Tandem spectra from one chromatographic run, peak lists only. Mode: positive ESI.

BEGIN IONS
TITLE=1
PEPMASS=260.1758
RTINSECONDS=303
146.058 18
147.068 18
156.081 11
174.058 12
175.064 100
176.073 19
186.055 15
188.072 20
189.076 22
202.079 9
202.161 8
258.147 15
END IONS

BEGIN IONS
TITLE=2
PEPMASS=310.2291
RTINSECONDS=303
154.062 16
156.072 16
159.071 100
160.080 17
168.085 29
172.079 94
174.055 29
175.062 30
176.073 17
183.071 21
184.076 53
185.083 19
186.093 22
187.091 14
198.094 28
210.096 21
226.125 18
227.098 17
END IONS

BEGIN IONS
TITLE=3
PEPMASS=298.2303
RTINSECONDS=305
159.071 40
160.074 6
168.084 11
172.078 38
173.085 9
184.078 100
185.087 51
186.092 20
198.093 10
END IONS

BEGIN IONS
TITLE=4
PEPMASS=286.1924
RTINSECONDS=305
93.060 3
146.063 9
147.073 7
160.040 4
174.057 4
175.067 51
177.079 3
184.087 3
186.057 100
187.063 7
188.072 25
189.081 8
200.076 4
201.084 7
202.085 13
230.029 6
END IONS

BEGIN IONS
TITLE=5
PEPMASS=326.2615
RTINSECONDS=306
128.060 8
159.072 36
160.079 11
172.076 87
173.082 16
175.065 9
183.070 13
184.081 12
185.086 12
186.086 8
190.036 8
193.111 7
198.093 23
199.098 26
202.081 7
210.094 13
323.172 9
324.235 100
END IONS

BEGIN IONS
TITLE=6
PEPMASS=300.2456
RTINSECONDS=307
158.066 4
159.071 66
160.074 14
168.083 5
172.078 51
173.084 11
184.078 51
185.084 39
186.092 12
214.123 3
298.219 100
END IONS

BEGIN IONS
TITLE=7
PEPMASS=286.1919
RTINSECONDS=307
97.005 5
105.030 4
118.064 5
138.019 4
145.056 5
146.061 6
147.068 8
172.071 4
175.065 45
176.069 9
186.058 100
187.067 5
188.075 16
189.081 9
190.103 4
200.077 9
201.083 6
202.086 6
END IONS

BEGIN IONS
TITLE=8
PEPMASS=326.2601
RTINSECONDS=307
153.157 6
159.068 18
160.075 11
172.079 71
173.086 7
183.077 7
184.076 26
185.081 25
186.093 19
198.093 56
199.103 18
213.117 5
214.125 8
224.111 5
225.117 6
238.124 7
254.162 5
324.234 100
END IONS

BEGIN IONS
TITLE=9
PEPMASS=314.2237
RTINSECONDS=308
159.071 100
162.055 41
172.074 19
174.059 49
175.065 86
176.065 33
186.092 44
187.060 24
188.073 42
189.079 31
200.076 28
202.095 19
214.087 24
228.091 19
245.104 40
268.221 17
298.213 14
312.206 24
END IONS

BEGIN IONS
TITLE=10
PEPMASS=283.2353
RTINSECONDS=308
146.063 12
147.066 18
158.062 13
175.062 32
176.065 12
184.079 11
186.057 100
188.072 46
190.032 19
201.075 15
202.084 14
221.080 14
268.973 13
END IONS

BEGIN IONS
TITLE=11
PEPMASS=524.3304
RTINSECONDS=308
85.021 10
110.113 12
135.114 11
153.128 28
154.137 17
169.047 17
171.140 20
172.162 10
185.083 11
211.136 74
245.108 9
281.172 13
283.206 11
300.242 15
315.948 9
316.186 9
357.186 100
381.263 78
END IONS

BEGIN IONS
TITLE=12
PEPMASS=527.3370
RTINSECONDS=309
124.991 7
141.986 6
169.049 14
187.059 15
203.031 9
211.134 89
212.140 14
239.157 9
283.152 9
329.152 7
357.190 96
358.196 21
359.203 10
381.261 100
382.255 11
409.188 7
415.240 9
423.281 8
END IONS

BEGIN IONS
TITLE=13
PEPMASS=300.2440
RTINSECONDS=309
101.109 5
107.084 5
159.069 35
160.074 35
160.153 4
168.089 7
172.076 78
173.082 26
175.057 8
184.079 32
185.081 11
186.091 15
187.100 7
188.068 7
189.084 10
198.094 6
260.171 6
298.218 100
END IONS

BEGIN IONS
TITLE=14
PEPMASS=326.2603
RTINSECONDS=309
146.057 3
159.069 31
160.072 18
172.079 71
173.082 14
174.081 3
180.079 3
183.069 11
184.076 31
185.082 9
186.093 14
198.096 30
199.102 16
212.111 10
214.120 4
224.111 6
240.154 3
324.235 100
END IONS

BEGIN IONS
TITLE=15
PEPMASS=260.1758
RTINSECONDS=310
129.057 16
131.070 24
133.055 13
146.055 23
147.066 81
159.074 20
162.054 12
175.064 100
176.068 27
186.090 17
189.074 17
201.093 19
204.100 16
234.274 21
258.144 16
END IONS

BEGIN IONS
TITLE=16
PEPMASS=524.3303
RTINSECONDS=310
135.122 9
153.130 21
154.138 8
193.138 8
211.133 51
245.028 9
245.104 8
269.104 8
299.105 12
301.137 10
305.120 11
312.231 11
317.135 8
357.189 44
358.192 14
381.258 100
382.262 10
433.258 12
END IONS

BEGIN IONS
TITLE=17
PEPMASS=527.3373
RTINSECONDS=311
98.973 6
169.050 13
180.037 7
187.059 12
209.190 6
211.132 100
212.139 11
225.021 5
229.142 5
257.178 7
283.152 5
305.132 5
357.193 98
358.189 18
381.264 92
382.265 26
383.274 5
424.274 5
END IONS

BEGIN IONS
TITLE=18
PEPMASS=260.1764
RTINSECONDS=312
146.064 21
147.074 54
148.073 18
174.058 36
175.066 100
176.065 12
176.124 14
186.056 27
188.074 35
189.076 18
196.974 16
200.109 15
228.111 17
258.157 26
END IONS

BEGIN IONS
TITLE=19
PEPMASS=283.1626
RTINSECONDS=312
114.965 55
161.049 17
162.054 17
174.058 14
175.064 6
185.135 8
186.055 100
188.078 10
192.076 12
200.064 16
202.129 10
245.089 9
252.154 9
263.182 11
271.131 12
END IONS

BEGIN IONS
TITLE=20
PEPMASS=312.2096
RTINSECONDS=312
83.052 19
142.967 16
153.031 16
159.066 19
174.059 19
175.065 71
184.076 24
186.058 39
197.082 19
199.067 26
200.073 16
209.079 22
231.056 17
245.122 17
259.247 20
269.298 24
272.224 18
312.205 100
END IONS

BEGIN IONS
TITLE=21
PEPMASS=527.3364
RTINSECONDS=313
169.050 7
171.002 5
183.103 5
187.057 7
204.014 6
211.133 90
212.139 11
215.122 5
253.157 5
260.198 8
263.121 9
332.148 5
357.189 98
358.205 8
381.267 100
382.264 34
398.270 5
415.225 6
END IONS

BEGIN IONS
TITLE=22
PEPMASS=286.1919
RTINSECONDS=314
130.065 6
146.067 8
147.065 12
174.059 16
175.066 47
176.070 8
185.083 4
186.057 100
187.060 15
188.071 21
189.076 5
198.103 6
200.080 7
202.081 9
203.095 3
228.111 3
229.132 4
249.137 4
END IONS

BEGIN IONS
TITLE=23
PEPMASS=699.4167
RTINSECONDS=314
187.057 10
211.136 16
263.031 11
299.144 9
315.107 79
316.111 12
333.118 16
336.133 7
357.188 14
407.277 100
408.287 23
409.293 22
503.241 15
523.381 8
553.334 19
555.346 15
569.287 7
636.607 9
END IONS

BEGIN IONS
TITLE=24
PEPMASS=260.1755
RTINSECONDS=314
118.071 11
130.065 18
146.060 25
147.068 36
162.062 11
175.061 100
176.060 15
181.099 13
188.076 36
201.075 12
216.124 13
258.186 22
END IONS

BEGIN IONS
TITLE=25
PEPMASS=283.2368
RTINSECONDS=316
122.037 20
146.063 47
149.020 21
150.031 58
171.027 31
174.058 100
175.066 85
186.060 86
188.069 33
189.137 33
199.064 35
200.077 26
216.114 30
226.084 23
231.143 25
240.184 19
244.141 20
254.995 20
END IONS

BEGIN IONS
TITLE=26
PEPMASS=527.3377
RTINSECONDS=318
133.011 3
169.045 5
187.056 12
193.129 4
211.131 88
212.132 8
257.127 3
287.118 4
323.137 3
357.189 62
358.189 13
381.262 100
382.267 25
383.255 4
433.237 4
END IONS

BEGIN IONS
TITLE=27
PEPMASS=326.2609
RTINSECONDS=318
100.022 5
109.105 5
159.069 34
160.077 7
170.065 5
172.076 100
173.085 33
174.085 6
184.076 14
185.086 8
186.093 20
198.089 17
200.108 15
211.111 5
214.125 5
242.183 5
281.182 6
324.238 75
END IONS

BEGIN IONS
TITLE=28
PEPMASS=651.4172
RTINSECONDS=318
85.032 7
107.084 7
135.123 15
153.054 16
153.132 100
171.140 77
172.140 12
207.157 9
239.088 16
240.105 8
257.105 9
275.102 8
293.116 8
308.973 8
312.231 9
354.201 9
372.177 8
408.072 8
END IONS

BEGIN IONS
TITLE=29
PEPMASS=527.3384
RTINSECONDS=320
161.009 4
169.051 21
170.094 4
187.061 8
203.031 4
205.089 4
211.133 91
212.130 8
213.126 4
227.104 5
269.109 4
329.157 7
357.189 100
358.198 15
381.263 76
382.265 19
415.236 7
434.247 4
END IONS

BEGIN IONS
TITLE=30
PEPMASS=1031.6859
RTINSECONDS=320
211.129 4
357.191 12
381.259 5
527.318 100
528.322 30
529.326 5
END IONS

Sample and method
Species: Pseudomonas aeruginosa
Mass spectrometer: microTOF LC
Strain: PA14
Genotype: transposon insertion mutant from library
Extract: ethyl acetate/methanol
Data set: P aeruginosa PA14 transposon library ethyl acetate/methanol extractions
